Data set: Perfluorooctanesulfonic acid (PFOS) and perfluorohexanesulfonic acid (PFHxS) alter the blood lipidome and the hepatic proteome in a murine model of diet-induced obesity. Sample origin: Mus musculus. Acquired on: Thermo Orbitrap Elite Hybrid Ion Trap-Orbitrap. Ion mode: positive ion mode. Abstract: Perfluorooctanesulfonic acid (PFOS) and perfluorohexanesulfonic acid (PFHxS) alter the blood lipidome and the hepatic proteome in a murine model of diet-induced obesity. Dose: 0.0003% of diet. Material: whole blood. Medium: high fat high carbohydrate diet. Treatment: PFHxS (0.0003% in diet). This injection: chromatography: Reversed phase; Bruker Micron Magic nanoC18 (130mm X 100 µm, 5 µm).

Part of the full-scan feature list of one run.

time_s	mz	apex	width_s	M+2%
3165	481.263	1.6e3	46	-
3165	599.253	1.3e3	105	-
3165	420.188	1.1e3	48	-
3165	354.347	1.1e3	40	-
3169	544.908	5.9e3	52	-
3169	417.039	4.9e3	43	-
3169	504.344	4.0e3	66	-
3169	579.917	3.7e3	37	-
3169	604.538	3.5e3	71	-
3169	620.943	2.4e3	46	-
3169	575.502	1.7e3	104	-
3169	408.909	1.6e3	50	-
3169	389.251	1.3e3	28	-
3169	483.327	9.6e2	71	-
3169	637.426	9.1e2	59	-
3172	506.360	8.1e3	70	-
3172	601.519	2.8e3	81	-
3172	351.131	2.7e3	46	-
3172	619.378	1.1e3	35	-
3172	579.524	1.0e3	29	-
3172	599.057	9.0e2	39	-
3172	371.264	8.6e2	31	-
3172	442.174	8.3e2	40	-
3174	396.370	2.2e3	63	-
3174	477.916	2.0e3	75	-
3174	394.301	9.1e2	15	-
3176	571.550	6.9e3	68	-
3176	436.890	5.0e3	54	-
3176	464.313	3.8e3	48	-
3176	631.564	1.9e3	98	-
3176	738.645	1.2e3	115	-
3176	465.083	1.1e3	69	-
3176	830.516	9.7e2	85	-
3176	674.438	9.1e2	20	-
3177	433.088	4.8e3	32	-
3177	504.306	1.8e3	61	-
3177	379.161	1.6e3	54	-
3177	413.077	1.0e3	43	-
3180	502.329	1.1e4	38	-
3180	418.880	8.7e3	54	-
3180	424.897	3.6e3	68	-
3180	554.853	1.7e3	56	-
3180	359.240	1.3e3	94	-
3180	785.651	1.2e3	120	-
3180	836.217	1.1e3	103	-
3180	620.391	1.0e3	64	-
3180	789.545	1.0e3	48	-
3180	575.095	8.7e2	39	-
3180	797.550	8.3e2	42	-
3182	570.546	1.8e4	71	-
3182	577.518	1.1e4	63	-
3182	603.535	8.4e3	70	-
3182	627.533	5.7e3	87	-
3182	542.321	3.5e3	44	-
3182	618.375	3.1e3	58	-
3182	482.324	3.1e3	112	-
3182	507.363	2.3e3	73	-
3182	732.608	1.9e3	89	-
3182	572.553	1.5e3	66	-
3182	581.284	1.3e3	46	-
3182	791.247	1.3e3	114	-
3182	859.529	1.2e3	76	-
3182	546.487	1.2e3	65	-
3182	602.523	1.1e3	93	-
3182	594.376	1.1e3	66	-
3182	677.296	1.0e3	98	-
3186	507.121	3.3e3	63	-
3186	813.543	1.2e3	129	-
3186	885.545	1.2e3	66	-
3186	538.386	1.1e3	60	-
3186	857.203	1.1e3	70	-
3186	708.168	1.1e3	49	-
3186	629.549	1.1e3	92	-
3186	858.583	9.7e2	27	-
3186	672.279	8.8e2	26	-
3191	632.391	3.3e3	40	-
3191	414.270	1.9e3	60	-
3191	622.370	1.7e3	81	-
3191	764.542	1.4e3	81	-
3191	634.370	1.1e3	39	-
3191	665.420	8.6e2	20	-
3194	471.130	1.2e4	20	-
3194	395.367	7.4e3	64	-
3194	449.149	7.2e3	22	-
3194	597.412	4.4e3	55	-
3194	425.288	3.8e3	67	-
3194	655.314	3.3e3	115	-
3194	601.089	2.0e3	24	-
3194	650.437	1.4e3	114	-
3194	702.561	1.4e3	119	-
3194	437.193	1.3e3	49	-
3194	569.540	1.3e3	57	-
3194	465.317	1.1e3	38	-
3194	608.356	1.0e3	106	-
3194	792.244	1.0e3	56	-
3194	708.407	1.0e3	61	-
3194	648.386	9.6e2	32	-
3197	358.071	2.8e3	20	-
3197	692.412	1.5e3	74	-
3197	664.454	1.3e3	53	-
3197	361.032	1.1e3	46	-
3197	623.316	1.1e3	68	-
3197	636.386	1.1e3	77	-
3197	840.573	1.0e3	101	-
3197	909.545	9.9e2	73	-
3197	640.090	9.4e2	21	-
3197	705.580	9.4e2	123	-
3197	448.099	9.2e2	53	-
3197	508.339	9.0e2	68	-
3197	580.360	9.0e2	27	-
3197	690.395	8.9e2	31	-
3197	729.141	8.7e2	54	-
3202	654.397	1.5e3	90	-
3202	500.933	1.2e3	90	-
3204	731.604	3.8e3	94	-
3204	790.246	2.4e3	74	-
3204	666.397	2.3e3	66	-
3204	725.556	1.6e3	69	-
3204	805.263	1.4e3	75	-
3204	432.068	1.2e3	24	-
3204	692.137	9.4e2	56	-
3204	841.153	9.1e2	67	-
3204	817.258	8.3e2	43	-
3204	830.554	8.2e2	54	-
3204	633.149	8.1e2	46	-
3206	357.049	2.2e3	48	-
3206	854.247	1.2e3	46	-
3206	800.159	1.0e3	75	-
3206	624.387	1.0e3	71	-
3206	522.118	8.4e2	52	-
3206	1006.242	8.1e2	46	-
3206	800.183	8.1e2	22	-
3206	799.182	7.9e2	41	-
3207	652.381	2.3e3	67	-
3207	668.413	1.9e3	61	-
3207	761.203	1.6e3	66	-
3207	666.210	1.3e3	43	-
3207	655.121	1.2e3	48	-
3207	837.548	1.1e3	55	-
3207	706.429	1.1e3	52	-
3207	909.238	9.3e2	48	-
3207	374.080	8.5e2	40	-
3207	818.257	8.4e2	42	-
3207	920.549	7.7e2	50	-
3210	792.564	1.3e3	51	-
3210	722.423	1.2e3	101	-
3210	712.111	9.6e2	77	-
3210	628.194	9.1e2	30	-
3210	667.401	8.5e2	13	-
3210	674.438	7.7e2	15	-
3212	852.248	4.2e3	78	-
3212	838.197	1.7e3	48	-
3212	724.440	1.5e3	72	-
3212	680.413	1.2e3	46	-
3212	894.228	1.1e3	52	-
3212	728.144	1.1e3	52	-
3212	802.161	1.1e3	56	-
3212	806.261	8.4e2	39	-
3212	426.291	7.9e2	22	-
3216	998.287	1.2e4	78	77
3216	686.182	3.9e3	73	40
3216	1073.307	2.5e3	78	-
3216	1072.306	2.3e3	78	-
3216	760.201	2.1e3	79	-
3216	780.465	1.8e3	69	-
3216	1220.344	1.4e3	77	-
3216	1076.304	1.3e3	34	-
3216	1003.284	1.3e3	83	-
3216	678.397	1.2e3	43	-
3216	730.159	1.2e3	68	-
3216	765.178	1.0e3	48	-
3216	822.563	7.6e2	17	-
3218	702.213	2.8e3	82	48
3218	559.303	9.1e2	68	-
3218	887.564	9.0e2	38	-
3218	489.092	9.0e2	30	-
3218	669.417	8.5e2	40	-
3218	748.439	8.4e2	38	-
3221	1146.325	2.1e3	69	-
3221	435.308	1.2e3	48	-
3221	563.165	9.9e2	34	-
3222	850.250	8.2e3	76	-
3222	928.266	3.4e3	89	-
3222	836.199	2.8e3	72	-
3222	1002.285	2.7e3	68	-
3222	1149.325	1.3e3	84	-
3222	710.424	1.2e3	34	-
3222	908.238	1.2e3	63	-
3222	811.161	8.8e2	42	-
3224	1075.306	1.4e3	87	-
3224	1223.343	1.2e3	66	-
3224	595.137	1.0e3	46	-
3225	583.324	8.1e2	33	-
3227	546.282	1.1e3	35	-
3230	539.953	2.0e3	60	-
3230	653.385	8.0e2	27	-
3232	918.533	9.6e2	80	-
3237	874.201	1.9e3	10	-
3237	806.206	1.6e3	13	-
3240	1150.324	8.1e2	50	-
3248	356.073	2.4e3	19	-
3264	430.888	5.6e3	14	77
3264	428.891	2.5e3	14	-
3264	434.883	2.3e3	14	-
3267	469.105	9.4e2	18	-
3280	391.284	1.2e3	77	-
3281	808.584	9.2e2	21	-
